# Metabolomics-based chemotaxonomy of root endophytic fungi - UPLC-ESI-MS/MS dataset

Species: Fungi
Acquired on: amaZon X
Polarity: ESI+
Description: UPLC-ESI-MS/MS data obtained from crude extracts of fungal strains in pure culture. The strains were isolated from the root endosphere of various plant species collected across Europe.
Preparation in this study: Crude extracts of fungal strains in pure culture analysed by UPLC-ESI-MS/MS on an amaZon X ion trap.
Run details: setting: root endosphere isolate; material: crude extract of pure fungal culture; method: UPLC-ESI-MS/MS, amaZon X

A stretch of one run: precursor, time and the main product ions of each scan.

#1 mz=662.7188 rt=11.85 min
strong (>30%): 336.109 549.251
medium (5-30%): 218.050 277.164 293.153 337.163 354.094 367.181 385.215 449.211 450.161 495.198 550.233 551.232 552.213 600.331 607.252 618.264 626.148 643.398 644.327 645.236
weak (<5%): 241.086 451.294 481.176 496.202 625.430 630.271

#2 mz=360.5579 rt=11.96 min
strong (>30%): 268.208
medium (5-30%): 269.249
weak (<5%): 164.022 166.084 172.071 189.126 193.053 204.053 206.115 213.079 235.060 262.803 285.022 297.209 299.328 309.085 316.094 317.018 318.115 323.118 332.110 339.772 341.292 342.341 343.015 343.212 347.022

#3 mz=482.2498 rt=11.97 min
strong (>30%): 355.140 376.117 391.121
medium (5-30%): 283.068 284.117 356.135 357.022 360.129 371.231 372.030 377.152 378.076 390.071 392.127 463.248 464.814 465.021 465.297 467.128
weak (<5%): 269.997 308.231 340.148 354.188 361.148 381.329 403.229 452.170 462.758

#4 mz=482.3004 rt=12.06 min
strong (>30%): 355.167 465.296
medium (5-30%): 283.126 376.128 377.133 391.106 401.145 403.162 430.224 439.229 462.237 463.286 464.203 466.315
weak (<5%): 271.174 284.101 356.168 380.272 390.134 392.158 402.271 404.125 431.246 437.213 444.150 446.280 449.165 450.261

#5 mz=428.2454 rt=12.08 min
strong (>30%): 409.235 410.205
medium (5-30%): 213.142 334.138 408.195 411.211
weak (<5%): 259.164 281.185 282.222 283.066 285.210 288.147 303.048 317.143 335.202 380.172 381.335 383.123 385.183 390.194 391.239 400.212 403.815 404.438 407.467 408.735 422.875 425.449

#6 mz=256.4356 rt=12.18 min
strong (>30%): 102.088 116.110 144.099 172.166
medium (5-30%): 100.042 102.994 107.091 111.036 114.063 123.148 125.119 130.061 135.118 138.990 145.053 149.042 158.039 165.209 186.075 214.167 215.273
weak (<5%): 112.011 118.084 121.146 162.958 171.084 187.122 238.147

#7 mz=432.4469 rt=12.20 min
strong (>30%): 362.145 414.217
medium (5-30%): 172.051 200.059 217.108 241.125 310.158 332.159 344.136 363.162 415.208
weak (<5%): 159.090 163.075 171.080 173.053 174.037 201.079 240.047 242.158 259.041 318.121 320.146 324.142 325.118 333.157 345.122 404.198 416.203

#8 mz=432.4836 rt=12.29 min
strong (>30%): 362.120 414.219
medium (5-30%): 199.984 217.119 241.126 324.165 332.151 344.095 363.178 415.189
weak (<5%): 161.084 171.943 202.017 239.017 242.139 252.127 254.072 310.138 311.105 318.086 320.090 325.122 333.258 345.057 364.080 397.180 404.335 416.163

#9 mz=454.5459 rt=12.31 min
strong (>30%): 348.101 363.159
medium (5-30%): 171.990 172.966 184.920 186.040 223.981 237.949 256.092 266.020 267.074 280.021 294.083 305.998 320.058 334.054 347.189 349.105 362.053 364.122 436.262
weak (<5%): 212.037 213.980 240.024 243.060 251.927 292.129 308.129

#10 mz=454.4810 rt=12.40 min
strong (>30%): 348.093 363.134 364.182
medium (5-30%): 147.008 172.011 172.933 183.934 185.919 209.997 211.964 235.022 238.914 253.076 264.953 266.069 268.105 269.066 278.015 292.076 294.014 306.004 334.110 349.135 362.134 365.196 410.042 417.219 436.218

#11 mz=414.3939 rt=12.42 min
strong (>30%): 172.015 241.115 332.124 344.131
medium (5-30%): 144.032 145.060 173.048 174.037 185.040 239.077 240.090 267.098 295.174 306.136 315.172 320.091 323.118 333.083 345.020 395.299 396.265
weak (<5%): 171.100 187.172 199.114 269.088 299.159 318.129 330.208

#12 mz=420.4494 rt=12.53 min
strong (>30%): 171.188 329.216 383.175 403.051
medium (5-30%): 144.022 225.053 256.053 258.959 295.155 308.063 318.091 332.226 335.022 337.179 357.116 363.205 376.116 381.241 390.259 391.368 392.334 401.284 402.319 402.686 403.337 404.155 405.171 411.116

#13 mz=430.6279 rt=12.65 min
strong (>30%): 360.114 412.210
medium (5-30%): 172.043 215.072 216.054 239.130 252.033 257.176 292.126 306.060 307.010 308.106 310.165 316.129 318.089 322.122 336.160 342.119 361.162 362.136 374.133 402.205 413.230
weak (<5%): 213.112 294.085 320.103 323.022 414.255

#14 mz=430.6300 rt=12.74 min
strong (>30%): 393.246 411.260 412.223
medium (5-30%): 215.161 239.132 257.081 283.234 306.079 322.132 360.138 383.273 384.287 394.267 413.234
weak (<5%): 172.068 200.009 252.078 285.165 287.095 301.223 310.103 311.103 315.138 318.041 334.139 336.139 365.271 402.224

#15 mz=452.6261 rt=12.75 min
strong (>30%): 361.131 435.255 436.303
medium (5-30%): 346.124 348.007 362.147 363.140 433.169 434.229
weak (<5%): 148.970 200.206 214.946 239.066 240.046 292.097 309.055 325.154 329.109 341.054 389.681 402.178 407.386 408.304 409.234 430.798 431.323 436.031 437.022

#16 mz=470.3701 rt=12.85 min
strong (>30%): 379.099 426.224 427.205
medium (5-30%): 172.041 176.144 195.053 241.022 261.116 262.959 294.059 306.058 313.216 345.172 364.107 368.345 369.296 378.157 393.256 397.271 411.323 413.116 414.991 437.204 451.995 452.324 453.241 454.285 459.209

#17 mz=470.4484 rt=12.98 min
strong (>30%): 426.234 451.225 452.262 453.348 454.269
medium (5-30%): 220.147 227.085 243.240 251.022 274.147 317.926 326.241 359.132 368.270 369.255 377.174 397.959 410.193 413.208 425.296 427.170 433.239 435.183 436.349 437.139 438.092 459.653 460.224

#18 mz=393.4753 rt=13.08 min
strong (>30%): 267.076 268.098 269.100 309.132 375.241
medium (5-30%): 157.053 185.055 199.040 213.117 215.010 225.088 227.097 239.067 249.078 251.071 253.047 265.117 283.154 291.188 292.211 295.108 297.138 305.112 310.242 323.156 324.146 335.224 376.274

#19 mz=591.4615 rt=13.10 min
strong (>30%): 411.299 412.343 574.331
medium (5-30%): 318.003 334.088 377.229 379.233 426.920 429.306 430.252 492.277 525.412 529.122 545.112 551.192 553.366 554.322 555.374 556.322 556.665 558.297 561.191 562.171 572.355 573.344 574.768 574.941 575.325

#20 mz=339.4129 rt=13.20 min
strong (>30%): 303.242 321.263 322.290
medium (5-30%): 149.091 163.137 185.079 205.110 209.153 213.139 223.091 227.166 241.156 255.195 269.116 283.178 304.304
weak (<5%): 111.121 121.107 123.136 125.089 167.071 171.106 199.106 219.164 233.103 251.126 265.240 297.253

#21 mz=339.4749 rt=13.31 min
strong (>30%): 303.257 321.261
medium (5-30%): 113.071 121.090 156.975 162.986 179.013 205.089 209.194 223.190 227.193 247.115 251.184 255.023 304.201 321.968 322.260
weak (<5%): 171.053 177.009 213.025 256.085 263.024 267.147 269.903 282.022 283.148 334.145 335.210

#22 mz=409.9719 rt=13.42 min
strong (>30%): 124.998 249.048 265.086 270.137 283.072 391.188 393.205
medium (5-30%): 145.009 155.009 171.091 181.051 193.113 214.263 228.039 267.082 268.059 269.124 284.242 295.127 321.168 327.241 338.035 339.286 349.248 367.224 373.069 381.069 390.243

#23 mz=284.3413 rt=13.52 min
strong (>30%): 247.221 265.168
medium (5-30%): 102.103 143.010 153.087 157.122 163.069 164.046 195.140 199.142 200.055 213.129 228.188 248.081 261.794 263.973 264.222 266.103 278.697
weak (<5%): 125.102 130.132 139.065 158.116 169.959 171.106 181.052 241.808 264.803

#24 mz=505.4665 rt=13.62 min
strong (>30%): 195.042 251.052 363.106 472.297
medium (5-30%): 181.052 196.074 237.091 252.027 260.991 309.174 311.116 327.319 333.246 341.241 342.026 349.251 387.147 435.208 439.189 440.275 441.227 445.136 484.211 485.491 486.215 487.158 488.958 502.084

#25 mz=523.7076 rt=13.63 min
strong (>30%): 463.231 464.234
medium (5-30%): 211.036 267.046 365.219 366.183 403.216 465.117 504.240 505.227 506.376 507.354
weak (<5%): 193.172 256.260 269.163 284.220 328.991 335.180 336.177 381.299 404.184 424.246 425.424 465.288 490.247 491.087 506.839 513.747

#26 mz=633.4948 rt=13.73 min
strong (>30%): 601.178 602.197
medium (5-30%): 499.185 603.193
weak (<5%): 380.236 467.250 500.224 631.323

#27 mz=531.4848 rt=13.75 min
strong (>30%): 195.038 251.064
medium (5-30%): 337.194 338.255 359.150 497.305
weak (<5%): 204.959 237.187 252.096 265.928 296.008 360.117 377.304 389.741 409.147 414.330 415.178 421.320 444.241 473.463 475.272 478.335 485.084 512.225 512.434 514.585 515.209 529.193

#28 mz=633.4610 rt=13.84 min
strong (>30%): 601.194 602.195
medium (5-30%): 499.182 595.328 603.130 631.400
weak (<5%): 319.111 333.142 335.080 337.185 377.215 378.299 380.220 467.124 481.085 521.218 549.105 569.929 573.236 574.303 596.315 599.396 614.505 615.008 615.368 616.266 616.460 617.344

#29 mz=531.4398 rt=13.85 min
strong (>30%): 195.053 277.039 283.208 284.215 512.403 529.289
medium (5-30%): 221.097 251.082 260.253 268.053 278.101 286.992 321.241 360.167 397.234 411.928 419.108 469.330 482.098 485.227 486.227 487.200 497.095 499.218 501.275 513.347 514.309 523.147

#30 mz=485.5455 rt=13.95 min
strong (>30%): 197.084 255.219 256.064 279.116 315.051 321.110 352.902 394.394 395.425 399.085 409.120 411.241 414.210 439.272 443.148 445.079 449.383 457.148 463.084 464.678 466.269 467.324 468.385 469.144 483.408
medium (5-30%): 341.835 442.459 457.475

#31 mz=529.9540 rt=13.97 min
strong (>30%): 283.212 369.054
medium (5-30%): 255.178 260.993 270.210 286.167 295.084 337.089 345.241 349.061 390.428 393.147 408.209 422.085 443.492 446.544 458.267 484.655 486.326 495.338 499.228 510.269 511.126 511.335 512.468 518.930 519.459 520.219

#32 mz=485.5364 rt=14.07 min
strong (>30%): 136.959 205.071 206.932 228.061 243.909 255.110 313.143 315.178 340.719 349.134 357.041 393.092 411.459 413.113 438.436 441.034 441.236 443.023 444.125 454.311 462.293 463.225 465.982 466.357 467.054 467.234 468.134 469.145

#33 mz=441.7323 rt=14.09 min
strong (>30%): 149.005 215.121 235.072 285.228 303.100 315.043 337.165 399.140 423.251 423.522 424.306 425.277
medium (5-30%): 129.090 135.032 146.053 160.013 161.059 197.242 201.022 207.053 231.115 249.112 284.334 287.067 326.834 384.178 405.185 422.157

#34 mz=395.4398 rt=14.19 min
strong (>30%): 251.106 269.153 311.120 377.235
medium (5-30%): 119.108 155.987 159.070 173.009 209.132 213.055 227.077 241.066 253.214 268.037 270.087 271.115 293.150 297.211 307.154 312.184 325.140 335.245 341.074 353.100 353.327 376.223 378.161 378.358

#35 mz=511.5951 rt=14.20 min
strong (>30%): 255.135 256.220 283.120 324.302 325.300 477.280 492.321 494.384
medium (5-30%): 226.203 228.219 241.089 257.114 284.168 311.127 327.064 355.223 361.685 369.172 377.163 384.178 414.288 435.233 449.241 463.209 467.325 479.147 493.212 495.144

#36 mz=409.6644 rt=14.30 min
strong (>30%): 190.028 283.157 285.076 339.206 391.170
medium (5-30%): 133.103 137.051 147.076 159.130 162.025 189.031 195.134 229.045 239.151 246.982 267.134 269.017 270.237 281.016 284.100 286.183 307.149 325.117 340.089 363.074 390.315 393.960 401.313

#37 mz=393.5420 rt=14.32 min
strong (>30%): 148.980 166.984 279.014 281.096
medium (5-30%): 113.042 150.007 260.017 260.981 267.077 279.984 375.239 376.227
weak (<5%): 114.023 150.992 167.969 169.084 227.129 241.072 249.056 268.072 278.307 282.120 291.108 293.147 305.176 309.121 323.255 373.143

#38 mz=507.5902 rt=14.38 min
strong (>30%): 195.018 251.046
medium (5-30%): 196.021 252.057 268.232 311.280 313.169 314.269 380.397 381.239 399.168 419.228 421.042 427.303 448.224 482.678 488.357 489.392 490.134 491.300
weak (<5%): 177.053 193.242 243.101 320.272 357.118 362.053 435.224 477.131

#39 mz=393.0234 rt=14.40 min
strong (>30%): 148.977 278.812 375.269
medium (5-30%): 113.121 149.958 166.971 227.072 249.133 259.785 260.141 261.039 267.049 279.073 279.988 281.101 305.152 309.198 323.177 376.289 391.074
weak (<5%): 121.006 153.053 195.076 239.059 263.049 268.081 335.272 373.270

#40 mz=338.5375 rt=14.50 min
strong (>30%): 303.208 321.236
medium (5-30%): 111.054 121.069 135.121 137.046 142.106 149.105 151.086 163.073 177.115 191.145 219.176 240.157 254.155 304.208 322.241
weak (<5%): 107.076 109.148 125.078 153.038 156.079 167.114 170.185 193.056 205.139 209.146 221.238

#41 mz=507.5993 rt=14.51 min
strong (>30%): 463.314 489.261 491.311
medium (5-30%): 194.974 200.865 232.147 242.244 250.961 251.184 337.093 343.744 349.092 380.376 407.272 417.273 433.182 442.399 448.345 453.710 461.141 464.372 471.339 474.185 477.241 479.334 490.309 490.840 492.397

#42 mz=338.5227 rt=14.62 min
strong (>30%): 303.229 321.232
medium (5-30%): 111.059 121.032 123.142 125.080 135.054 149.059 177.052 198.122 205.109 207.136 219.170 240.233 247.191 254.166 304.283 322.267
weak (<5%): 108.971 139.109 151.144 163.100 167.104 179.177 184.122 212.093 226.229 282.158

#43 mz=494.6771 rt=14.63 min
strong (>30%): 270.267
medium (5-30%): 242.297 271.233 298.266
weak (<5%): 193.022 239.081 241.178 256.115 261.113 265.053 266.991 268.242 272.288 277.085 300.242 340.007 359.303 360.084 380.117 404.147 419.459 421.366 425.210 429.085 447.092 476.322 477.661 478.811

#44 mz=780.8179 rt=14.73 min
strong (>30%): 472.168 500.148 501.164
medium (5-30%): 410.158 428.156 454.204 455.241 473.247 482.179 483.144 502.203 518.204 762.422 763.318
weak (<5%): 326.152 332.055 391.101 411.202 423.263 426.150 427.199 439.216 444.177 467.134 484.181 519.215 607.334 764.368

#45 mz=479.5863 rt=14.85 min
strong (>30%): 197.045
medium (5-30%): 198.056 213.897 271.064 337.209 355.081 366.147 433.162 434.204 439.709 442.115 445.272 460.040 460.282 460.485 461.057 461.405 462.213 462.529 463.282 463.991
weak (<5%): 167.897 240.022 283.019 396.096 398.209 399.959 435.116

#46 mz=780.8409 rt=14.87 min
strong (>30%): 472.201 500.137
medium (5-30%): 326.048 391.101 410.182 454.160 473.151 482.169 483.202 501.135 518.146 519.202 762.337 763.371 764.358 778.535
weak (<5%): 332.111 426.087 427.152 428.084 429.268 444.188 455.091 467.043 641.446 743.928 745.381 746.464

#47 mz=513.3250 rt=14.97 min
strong (>30%): 255.093
medium (5-30%): 197.012 213.059 255.981 323.338 464.272 493.178 495.209 505.241 511.241
weak (<5%): 205.178 254.273 256.265 258.115 260.865 269.180 311.368 326.990 327.212 341.147 344.772 374.272 422.740 432.365 443.178 478.153 479.459 494.209

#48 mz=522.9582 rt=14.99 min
strong (>30%): 270.235 298.320
medium (5-30%): 271.202 296.282 299.283 300.315 341.197
weak (<5%): 192.178 268.260 312.335 367.332 391.459 437.242 447.221 449.178 466.246 472.115 477.212 479.334 488.490 489.367 503.430 504.023 504.372 505.340 505.928 506.459

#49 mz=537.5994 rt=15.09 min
strong (>30%): 255.087
medium (5-30%): 197.038 256.117 284.314 491.392
weak (<5%): 198.931 212.962 213.118 251.081 298.265 299.318 303.053 361.178 403.300 455.287 480.367 491.064 497.247 505.221 518.216 526.255

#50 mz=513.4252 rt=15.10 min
strong (>30%): 255.097 256.222 283.314 323.217 327.132 476.303 477.353 511.372
medium (5-30%): 213.013 267.115 319.098 328.031 344.678 358.180 377.219 386.119 395.116 435.225 471.196 472.278 478.252 480.835 494.152 494.375 495.178 496.312 498.805 505.149

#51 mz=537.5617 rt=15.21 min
strong (>30%): 255.105
medium (5-30%): 197.038 213.052 256.084 284.349 298.336 497.232
weak (<5%): 233.111 235.177 251.063 267.121 280.085 282.121 285.321 307.312 327.195 403.425 427.250 428.335 431.341 465.256 479.319 491.379 493.063 505.425 518.413 519.118 520.988
